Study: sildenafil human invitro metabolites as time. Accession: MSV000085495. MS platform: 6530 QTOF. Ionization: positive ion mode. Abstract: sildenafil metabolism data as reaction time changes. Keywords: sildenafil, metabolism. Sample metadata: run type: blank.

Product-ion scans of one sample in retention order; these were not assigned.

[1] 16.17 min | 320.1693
BEGIN PEAKS
100.0477 <90>
100.0761 <7>
101.0472 <18>
104.9483 <10>
114.8791 <9>
118.9260 <23>
125.0609 <100>
125.9174 <63>
130.9137 <9>
134.9887 <9>
139.0493 <7>
142.9289 <38>
156.9675 <7>
170.8997 <47>
172.8690 <18>
186.8867 <34>
187.7897 <8>
190.8615 <11>
192.8603 <34>
196.9690 <36>
197.0319 <9>
202.9029 <82>
231.8679 <19>
232.8673 <38>
243.8822 <45>
243.9312 <9>
255.8270 <14>
END PEAKS

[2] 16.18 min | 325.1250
BEGIN PEAKS
110.8780 <38>
111.0847 <4>
114.9695 <44>
116.9148 <17>
118.9239 <14>
124.0684 <5>
124.9984 <6>
125.1516 <15>
128.8692 <17>
128.9601 <35>
175.8720 <24>
176.8763 <7>
193.1315 <4>
202.9022 <100>
214.8660 <20>
238.0886 <9>
262.8363 <7>
275.1021 <11>
275.1334 <4>
301.8534 <5>
321.0772 <4>
END PEAKS

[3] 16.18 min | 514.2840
BEGIN PEAKS
102.1378 <10>
117.0500 <100>
117.1163 <6>
142.1445 <5>
155.1298 <4>
158.9100 <4>
164.8971 <4>
188.9210 <6>
199.0408 <35>
213.9705 <48>
216.8246 <8>
231.8162 <9>
235.0224 <34>
293.9808 <13>
307.1731 <19>
308.1337 <5>
312.7211 <4>
316.8209 <12>
318.8573 <6>
321.0413 <6>
325.0678 <5>
327.9037 <5>
334.8176 <5>
336.6899 <4>
339.0314 <5>
341.0816 <13>
344.0086 <5>
349.8295 <6>
379.7386 <6>
397.8646 <5>
469.2793 <10>
469.3146 <6>
500.8119 <5>
END PEAKS

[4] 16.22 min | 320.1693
BEGIN PEAKS
100.0509 <37>
100.1057 <10>
101.0450 <100>
111.8916 <16>
116.8952 <4>
122.9512 <43>
135.1803 <7>
136.9430 <14>
137.0906 <4>
139.1506 <5>
140.9128 <58>
141.0691 <17>
144.9497 <4>
156.9613 <16>
160.9018 <12>
168.9166 <18>
171.0625 <7>
172.9669 <16>
174.9279 <12>
177.1345 <14>
184.8906 <7>
188.9093 <31>
188.9509 <9>
188.9997 <5>
197.9906 <33>
198.8440 <6>
202.9085 <35>
202.9728 <8>
214.9907 <5>
215.8967 <7>
227.9387 <5>
283.7826 <5>
END PEAKS

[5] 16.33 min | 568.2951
BEGIN PEAKS
100.0424 <50>
104.9278 <6>
112.0420 <11>
121.0683 <10>
125.0588 <100>
181.0980 <48>
186.1322 <38>
214.8988 <38>
223.0525 <6>
249.7391 <8>
291.1296 <9>
291.1684 <7>
306.8270 <6>
326.2472 <9>
342.7232 <70>
366.8538 <8>
384.7640 <21>
403.1574 <10>
449.7120 <12>
463.7112 <9>
467.2035 <57>
474.2367 <19>
509.3314 <7>
526.6195 <6>
528.5524 <9>
END PEAKS

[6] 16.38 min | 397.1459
BEGIN PEAKS
105.0666 <100>
109.9413 <7>
142.9035 <13>
152.9031 <8>
157.0942 <15>
157.1258 <10>
163.8417 <16>
182.0766 <55>
182.1607 <8>
187.0921 <8>
188.9180 <31>
190.8443 <21>
198.9036 <14>
200.9807 <15>
215.8806 <36>
218.1183 <6>
221.0992 <13>
225.7898 <6>
230.8398 <9>
232.8753 <50>
232.9966 <7>
258.9270 <5>
265.2612 <5>
270.2916 <5>
270.8097 <11>
287.8500 <11>
292.1561 <5>
294.8347 <26>
311.7298 <5>
317.9375 <5>
322.6691 <9>
331.8337 <5>
360.0217 <8>
END PEAKS

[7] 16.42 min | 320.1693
BEGIN PEAKS
100.0466 <100>
100.0992 <6>
116.9271 <9>
125.0538 <17>
132.9645 <13>
134.8897 <10>
135.1002 <11>
140.9130 <14>
140.9432 <7>
158.9198 <8>
164.8760 <20>
164.9209 <4>
174.9393 <8>
184.9197 <33>
187.9158 <5>
188.9349 <11>
198.8521 <4>
202.9019 <27>
214.8519 <20>
215.8635 <29>
215.9156 <6>
220.1056 <5>
220.9087 <17>
222.8403 <5>
242.8697 <17>
242.9038 <6>
244.0096 <29>
256.8232 <39>
257.8457 <4>
306.8179 <5>
END PEAKS

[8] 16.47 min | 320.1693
BEGIN PEAKS
100.0477 <100>
100.1034 <14>
100.9221 <25>
100.9875 <9>
108.9719 <8>
110.8688 <4>
130.8836 <5>
143.0300 <23>
146.1000 <13>
154.1971 <7>
183.9058 <25>
200.9039 <16>
202.9044 <70>
213.8489 <8>
213.9119 <5>
216.8548 <18>
232.1115 <20>
241.0457 <16>
244.8757 <7>
256.8279 <6>
END PEAKS

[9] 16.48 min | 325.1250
BEGIN PEAKS
107.0446 <47>
109.9880 <54>
110.1515 <5>
117.9263 <6>
120.9709 <16>
128.9386 <16>
129.0715 <72>
132.9680 <17>
139.9081 <36>
140.9057 <47>
158.9087 <24>
162.9243 <30>
164.8790 <6>
165.8985 <15>
176.1195 <6>
180.2113 <5>
186.9148 <15>
202.9035 <100>
219.0706 <7>
220.9208 <25>
220.9605 <6>
222.8723 <39>
227.8755 <17>
227.9193 <13>
242.8455 <7>
244.8673 <22>
259.8355 <35>
259.9194 <5>
272.8718 <9>
303.0733 <7>
312.3282 <16>
313.1971 <5>
END PEAKS

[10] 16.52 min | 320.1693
BEGIN PEAKS
100.0469 <100>
109.0188 <6>
113.9114 <15>
125.0571 <39>
132.0786 <6>
132.8988 <20>
134.8919 <15>
184.8894 <6>
194.0637 <9>
202.9104 <13>
214.8468 <5>
END PEAKS

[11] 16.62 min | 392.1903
BEGIN PEAKS
100.0466 <100>
100.0943 <7>
150.1368 <7>
164.9801 <20>
187.8140 <5>
201.9397 <7>
222.0317 <4>
226.8838 <5>
231.8618 <21>
232.8612 <11>
236.9265 <9>
237.0298 <6>
256.8244 <18>
259.3074 <13>
269.9294 <10>
274.8298 <5>
277.0799 <8>
288.8160 <12>
292.8400 <9>
304.8053 <5>
320.8199 <8>
363.1046 <18>
END PEAKS

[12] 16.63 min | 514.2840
BEGIN PEAKS
100.0496 <100>
101.0610 <15>
103.1362 <5>
106.9653 <7>
110.0677 <29>
110.1244 <5>
157.0240 <13>
163.0317 <18>
192.9530 <13>
194.2056 <6>
199.0922 <22>
199.1590 <5>
204.1052 <7>
212.9729 <18>
218.8289 <14>
226.0907 <7>
233.0181 <9>
243.9540 <5>
247.1198 <28>
271.0863 <22>
281.1101 <6>
311.8207 <10>
324.9973 <6>
327.0283 <7>
328.0135 <19>
339.1313 <11>
348.1522 <8>
368.8336 <14>
377.7382 <5>
382.7383 <28>
383.7628 <29>
383.8149 <8>
394.4124 <6>
450.2826 <32>
458.9854 <10>
487.5564 <7>
END PEAKS

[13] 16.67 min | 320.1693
BEGIN PEAKS
100.0480 <100>
101.0497 <18>
103.0850 <9>
109.0975 <15>
125.0545 <17>
130.8662 <21>
136.9124 <5>
136.9497 <5>
139.0257 <7>
140.1214 <5>
140.9540 <25>
144.9083 <5>
150.8766 <17>
151.0662 <42>
161.1661 <11>
163.8353 <10>
184.0470 <13>
197.8443 <17>
202.8915 <18>
214.8467 <27>
215.8658 <28>
220.8632 <8>
220.9128 <5>
227.8772 <20>
233.0390 <29>
234.9558 <5>
249.8674 <21>
249.9178 <11>
253.1423 <5>
END PEAKS

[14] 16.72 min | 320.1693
BEGIN PEAKS
100.0466 <100>
101.0471 <19>
101.0609 <14>
113.9111 <34>
121.9072 <7>
142.0701 <6>
147.1207 <9>
148.9607 <10>
152.0366 <7>
159.8934 <11>
174.9507 <20>
176.9295 <7>
182.9225 <32>
184.8999 <17>
190.8407 <14>
195.7804 <8>
201.9204 <20>
202.9079 <84>
203.9427 <14>
220.9812 <9>
221.9470 <30>
222.0181 <8>
229.8602 <8>
230.8767 <8>
250.8804 <10>
311.2145 <7>
316.7427 <6>
END PEAKS

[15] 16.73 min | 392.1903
BEGIN PEAKS
100.0455 <100>
119.0354 <5>
126.9770 <5>
129.0975 <44>
131.9830 <6>
136.9277 <7>
142.9243 <17>
172.8605 <5>
179.9128 <4>
186.9663 <6>
202.8868 <27>
209.8714 <20>
230.8677 <25>
231.8546 <29>
232.8715 <31>
256.8220 <17>
263.1093 <39>
269.8085 <15>
270.9341 <5>
274.8378 <80>
275.7399 <6>
276.8390 <19>
286.7745 <38>
289.1839 <6>
289.8176 <30>
317.1606 <6>
320.2837 <39>
336.8388 <4>
350.7209 <10>
END PEAKS

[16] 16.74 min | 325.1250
BEGIN PEAKS
109.0450 <100>
116.0418 <36>
121.0480 <6>
128.9585 <10>
140.9193 <15>
152.8990 <7>
162.9248 <24>
164.8686 <25>
171.0753 <6>
178.9064 <5>
179.7814 <8>
181.8248 <24>
190.9236 <39>
191.0522 <8>
191.0832 <5>
202.0634 <4>
202.9067 <34>
206.9113 <9>
213.0517 <28>
213.1505 <5>
214.8567 <18>
219.0541 <7>
220.8937 <6>
225.0865 <5>
227.0756 <11>
238.8936 <5>
241.0865 <7>
247.0768 <11>
261.0519 <5>
264.3114 <4>
280.9053 <8>
END PEAKS

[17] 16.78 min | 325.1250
BEGIN PEAKS
109.0429 <100>
111.0385 <13>
116.0498 <22>
118.0000 <10>
119.9762 <9>
139.9240 <11>
149.9470 <10>
151.0334 <13>
160.8952 <29>
166.0544 <8>
168.1629 <11>
182.8574 <4>
188.9146 <5>
194.8695 <15>
202.9026 <40>
202.9553 <6>
214.8549 <11>
215.0856 <6>
233.0668 <17>
235.0754 <25>
239.0582 <16>
245.0779 <16>
247.0682 <5>
END PEAKS

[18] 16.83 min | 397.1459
BEGIN PEAKS
111.0538 <21>
111.9202 <6>
115.0765 <42>
115.1202 <8>
126.0610 <36>
140.9133 <53>
141.0492 <6>
152.9006 <28>
164.0714 <11>
170.9048 <29>
189.0422 <41>
189.0799 <7>
200.8756 <8>
204.8380 <9>
214.8481 <76>
214.9513 <6>
215.8689 <28>
216.9849 <7>
221.8583 <6>
222.1998 <7>
223.7644 <6>
226.8159 <19>
227.0547 <100>
234.8716 <22>
253.1409 <49>
270.2166 <7>
280.8800 <6>
309.7620 <6>
313.2984 <6>
326.1895 <58>
385.0664 <6>
389.4057 <6>
END PEAKS

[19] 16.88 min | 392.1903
BEGIN PEAKS
100.0464 <100>
101.0501 <56>
118.0817 <10>
130.0578 <19>
131.0830 <12>
134.8956 <11>
147.1913 <5>
149.0244 <40>
186.8416 <29>
206.7924 <5>
211.9451 <5>
220.8827 <28>
222.1017 <5>
232.8700 <42>
238.0313 <9>
238.0811 <5>
245.8836 <5>
249.9481 <18>
249.9846 <9>
274.8423 <9>
285.8403 <8>
287.8007 <22>
302.3213 <5>
302.7728 <9>
314.8506 <6>
336.9237 <5>
349.1368 <5>
381.7367 <11>
382.6998 <5>
END PEAKS

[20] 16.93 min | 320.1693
BEGIN PEAKS
100.0451 <100>
104.9983 <16>
110.0000 <18>
113.0588 <12>
113.0872 <5>
125.0559 <7>
126.0551 <49>
152.8957 <7>
158.8996 <32>
160.9074 <10>
171.0663 <12>
172.8612 <9>
176.9514 <5>
186.9754 <6>
190.9013 <12>
200.9137 <6>
202.9074 <22>
213.8498 <11>
213.8868 <5>
221.8444 <6>
222.8808 <16>
222.9306 <9>
246.0646 <14>
246.1156 <5>
302.2440 <16>
END PEAKS

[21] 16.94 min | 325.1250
BEGIN PEAKS
101.0449 <9>
108.9528 <5>
109.0427 <100>
110.0441 <16>
116.0495 <20>
117.0543 <18>
128.8686 <7>
140.0406 <9>
141.0494 <7>
156.0809 <4>
178.8869 <7>
180.9984 <8>
184.8894 <6>
202.9062 <9>
208.0459 <9>
215.0788 <13>
218.0238 <4>
220.0496 <12>
220.9151 <5>
232.8642 <12>
234.0742 <8>
240.0787 <16>
244.0382 <8>
247.0860 <8>
248.0824 <8>
260.0827 <8>
274.8881 <4>
END PEAKS

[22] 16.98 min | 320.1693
BEGIN PEAKS
100.0462 <100>
101.0404 <9>
101.0591 <7>
123.1110 <5>
125.0582 <36>
140.9085 <20>
158.8930 <9>
160.9014 <24>
160.9374 <5>
169.0235 <12>
173.1960 <6>
184.8998 <11>
202.9046 <45>
204.9186 <29>
204.9608 <8>
208.8875 <14>
214.8568 <16>
220.9216 <24>
231.8603 <10>
234.9439 <9>
256.7998 <4>
END PEAKS

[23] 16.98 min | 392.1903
BEGIN PEAKS
100.0469 <100>
112.9758 <18>
114.9672 <14>
136.0585 <29>
149.0514 <19>
160.9295 <8>
170.9437 <21>
181.0993 <10>
194.8406 <6>
206.1677 <5>
210.8947 <17>
215.0092 <8>
232.8645 <17>
END PEAKS

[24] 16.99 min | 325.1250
BEGIN PEAKS
100.9298 <9>
100.9540 <4>
103.0462 <5>
107.0493 <5>
109.0434 <100>
116.0480 <7>
129.0699 <6>
134.8884 <7>
134.9577 <6>
159.0615 <14>
202.9083 <8>
203.0908 <6>
209.0669 <7>
214.8614 <4>
220.0718 <14>
220.9123 <14>
221.0647 <8>
234.0655 <20>
235.0734 <16>
236.0806 <7>
243.0942 <4>
246.0651 <20>
247.0755 <10>
248.0724 <7>
END PEAKS

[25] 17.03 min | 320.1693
BEGIN PEAKS
100.0484 <100>
101.0533 <18>
105.0681 <9>
122.9131 <11>
138.9207 <6>
152.0464 <11>
158.8867 <11>
188.9046 <6>
202.9166 <12>
214.8531 <21>
220.9184 <13>
290.1617 <5>
END PEAKS

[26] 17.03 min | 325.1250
BEGIN PEAKS
107.0282 <7>
109.0448 <100>
110.0447 <17>
112.9680 <8>
116.0491 <18>
117.0481 <5>
130.0579 <4>
132.8966 <12>
136.9012 <4>
139.0471 <13>
140.0428 <13>
157.9186 <11>
160.1210 <5>
166.0655 <44>
174.8871 <8>
180.8586 <10>
185.0988 <14>
202.9074 <22>
214.8540 <26>
220.9149 <24>
221.0617 <9>
222.8826 <4>
223.0710 <14>
227.0793 <10>
232.0510 <8>
233.0749 <12>
234.0677 <65>
240.0811 <7>
241.0916 <4>
242.0934 <13>
245.0619 <12>
246.0846 <18>
247.0751 <56>
248.0714 <6>
262.0953 <15>
263.1072 <5>
END PEAKS

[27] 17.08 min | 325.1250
BEGIN PEAKS
105.0298 <7>
109.0438 <100>
109.0978 <9>
110.0485 <19>
116.0499 <18>
121.0390 <8>
140.0525 <18>
145.1023 <6>
152.8221 <8>
158.8864 <6>
166.0607 <5>
176.8906 <7>
202.9103 <7>
206.8837 <7>
214.8532 <8>
215.0878 <8>
216.0843 <4>
220.0564 <9>
221.0663 <7>
227.0664 <11>
233.0646 <5>
234.0701 <22>
235.0786 <4>
238.0684 <6>
240.1122 <5>
241.0883 <8>
242.0970 <9>
246.0779 <12>
247.0755 <14>
264.8893 <4>
END PEAKS

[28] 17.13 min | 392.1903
BEGIN PEAKS
100.0456 <100>
100.1173 <4>
101.0426 <13>
115.0056 <21>
130.0845 <24>
148.0804 <5>
155.9473 <11>
172.8938 <12>
187.0316 <8>
188.8659 <7>
195.1504 <12>
202.9074 <20>
212.9704 <26>
213.8710 <6>
214.8631 <6>
220.9143 <14>
232.0928 <7>
232.8651 <27>
234.8653 <5>
240.8604 <14>
250.8345 <5>
259.8074 <4>
270.7963 <14>
274.1365 <5>
286.7807 <5>
368.6748 <10>
END PEAKS

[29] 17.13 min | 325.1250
BEGIN PEAKS
101.9682 <18>
109.0444 <100>
109.1013 <14>
110.0460 <54>
110.8819 <7>
112.1070 <9>
116.0440 <56>
118.9213 <16>
136.8838 <16>
138.0202 <12>
157.0682 <8>
160.0661 <7>
160.9727 <18>
166.0529 <9>
166.9952 <10>
167.0669 <21>
183.0616 <9>
202.9101 <20>
214.0641 <11>
220.9111 <16>
221.0720 <11>
222.0680 <18>
224.0488 <11>
226.9147 <9>
227.0656 <9>
234.0692 <51>
235.0737 <30>
240.0850 <9>
241.0867 <8>
246.0733 <34>
247.0815 <19>
248.0774 <8>
248.1605 <6>
248.8985 <6>
261.0939 <11>
262.1064 <21>
END PEAKS

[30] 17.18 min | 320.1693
BEGIN PEAKS
100.0490 <100>
100.9322 <39>
101.0603 <9>
109.0327 <6>
116.0519 <5>
117.0658 <47>
119.0844 <11>
120.0856 <5>
125.0542 <7>
131.0037 <14>
132.8306 <6>
142.9146 <15>
144.9070 <16>
152.8946 <18>
173.2151 <7>
182.9083 <10>
192.1160 <25>
194.9140 <9>
198.8811 <12>
200.9136 <25>
202.9087 <27>
244.8693 <10>
246.8550 <5>
END PEAKS

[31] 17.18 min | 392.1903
BEGIN PEAKS
100.0480 <100>
100.1000 <7>
101.0458 <7>
103.0064 <5>
107.0505 <8>
109.0231 <17>
109.9533 <6>
112.8972 <30>
112.9872 <6>
120.0859 <10>
120.1076 <8>
128.0675 <51>
128.1084 <14>
138.0588 <7>
146.8408 <5>
152.0439 <6>
168.9216 <5>
170.0127 <32>
170.0603 <55>
173.0592 <7>
174.8670 <20>
198.8562 <5>
203.7912 <21>
212.8685 <7>
214.8512 <13>
216.8985 <7>
232.8660 <26>
238.8502 <6>
248.7663 <7>
251.1564 <7>
361.1978 <6>
END PEAKS

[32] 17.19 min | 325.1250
BEGIN PEAKS
109.0426 <100>
110.0442 <18>
115.0536 <9>
116.0493 <95>
128.9451 <11>
129.0653 <14>
138.9131 <25>
140.0529 <26>
141.8514 <10>
148.0255 <14>
149.0892 <9>
170.8686 <16>
184.1055 <25>
190.0606 <16>
194.1251 <11>
202.9107 <40>
206.9457 <12>
210.0658 <12>
216.0902 <25>
219.0639 <10>
220.8971 <18>
221.0727 <18>
221.2696 <8>
221.9327 <12>
234.0611 <37>
238.0529 <9>
241.1019 <26>
242.0840 <41>
243.1024 <20>
246.0875 <12>
247.0826 <21>
248.0705 <12>
248.9088 <18>
260.0762 <8>
262.1000 <8>
264.8722 <10>
END PEAKS

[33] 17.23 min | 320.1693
BEGIN PEAKS
100.0483 <100>
100.9392 <12>
101.0588 <8>
103.0859 <5>
105.0687 <17>
111.0252 <48>
125.0577 <43>
127.0544 <8>
140.9757 <19>
142.9034 <10>
142.9397 <23>
145.0673 <67>
146.8302 <9>
152.8981 <31>
161.8388 <6>
170.9863 <10>
184.8837 <35>
202.9084 <51>
207.9300 <8>
210.8791 <7>
212.9155 <26>
213.8991 <7>
244.8806 <32>
244.9493 <9>
256.9090 <6>
265.9508 <8>
290.0172 <7>
294.8262 <7>
305.2297 <9>
END PEAKS

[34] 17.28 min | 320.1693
BEGIN PEAKS
100.0474 <100>
107.0909 <5>
125.0549 <5>
134.8925 <13>
161.0481 <10>
171.0628 <8>
172.8616 <6>
176.9096 <21>
186.9121 <5>
202.9051 <35>
213.0946 <4>
230.8593 <8>
256.8203 <15>
END PEAKS

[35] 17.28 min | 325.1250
BEGIN PEAKS
109.0416 <24>
109.1255 <12>
116.0483 <14>
117.0478 <12>
120.8780 <13>
121.9955 <24>
123.0204 <22>
123.0597 <5>
124.9543 <9>
126.8808 <7>
129.0387 <5>
134.0330 <6>
140.9149 <24>
152.8987 <17>
158.0893 <25>
178.8749 <14>
179.0314 <6>
202.9033 <19>
220.0710 <8>
220.9140 <100>
END PEAKS

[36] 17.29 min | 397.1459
BEGIN PEAKS
100.9862 <16>
101.0599 <8>
109.0656 <21>
125.0922 <80>
144.0356 <11>
152.8981 <37>
152.9399 <10>
157.9229 <5>
163.1087 <32>
167.9430 <14>
176.7848 <6>
212.8720 <17>
215.8720 <24>
221.0979 <18>
232.8710 <100>
233.1385 <8>
249.0615 <57>
249.1509 <6>
253.0985 <6>
270.8378 <7>
280.8911 <36>
282.8286 <10>
282.8647 <8>
286.8054 <15>
294.1753 <7>
302.2068 <13>
305.1775 <9>
346.8281 <8>
383.0382 <7>
384.8191 <12>
END PEAKS

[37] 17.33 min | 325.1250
BEGIN PEAKS
120.9607 <6>
127.8720 <16>
129.0073 <7>
133.0970 <41>
139.0500 <28>
148.9334 <16>
151.0895 <14>
152.0716 <41>
152.9047 <21>
153.0175 <6>
155.0905 <8>
158.0389 <16>
166.0582 <11>
180.8879 <25>
193.9905 <5>
195.0761 <50>
198.1364 <6>
202.9066 <100>
202.9589 <12>
208.8991 <6>
208.9298 <8>
209.0045 <5>
220.9207 <48>
221.0676 <17>
232.8556 <9>
234.0546 <13>
239.0637 <27>
244.2769 <6>
245.7294 <5>
247.0792 <9>
253.8167 <6>
262.8871 <16>
266.8198 <19>
279.1821 <7>
292.8430 <13>
295.9603 <30>
END PEAKS

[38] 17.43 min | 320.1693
BEGIN PEAKS
100.0478 <79>
100.1383 <28>
101.0508 <12>
102.0649 <43>
105.9520 <15>
106.0815 <5>
109.0671 <13>
113.8971 <36>
120.9911 <100>
121.0431 <8>
121.1223 <5>
125.0588 <25>
130.0406 <14>
140.9134 <29>
152.9014 <9>
159.8929 <47>
162.9109 <37>
162.9553 <10>
180.8589 <14>
183.9474 <5>
184.9015 <15>
197.8624 <51>
200.9101 <6>
202.9070 <41>
212.8593 <25>
223.8114 <5>
224.7928 <6>
265.7370 <7>
270.2728 <6>
274.8418 <30>
283.9485 <5>
END PEAKS

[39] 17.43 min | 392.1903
BEGIN PEAKS
100.0448 <100>
101.0821 <6>
105.0459 <21>
116.0322 <17>
123.0739 <50>
136.9368 <35>
153.0213 <13>
155.8892 <15>
155.9733 <5>
161.0067 <14>
172.8593 <32>
186.8806 <31>
199.2057 <5>
209.8827 <6>
216.8293 <16>
231.8523 <8>
233.1783 <12>
244.9374 <7>
259.0776 <20>
259.1158 <13>
270.8232 <22>
273.8251 <15>
274.8411 <38>
275.0416 <5>
280.8499 <7>
280.8853 <5>
284.7969 <18>
285.0183 <7>
286.7896 <11>
295.1286 <12>
295.2318 <11>
302.8204 <20>
304.8126 <29>
359.3575 <4>
END PEAKS

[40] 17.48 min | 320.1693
BEGIN PEAKS
100.0470 <100>
101.0516 <8>
105.9534 <7>
118.9203 <10>
128.9395 <6>
133.0614 <9>
140.9208 <7>
145.0160 <10>
152.0603 <15>
153.9173 <13>
162.8295 <14>
188.9031 <5>
194.8692 <8>
199.0686 <7>
202.9046 <58>
214.8489 <21>
214.9157 <5>
216.8490 <13>
221.0859 <7>
241.1027 <4>
246.8901 <11>
END PEAKS
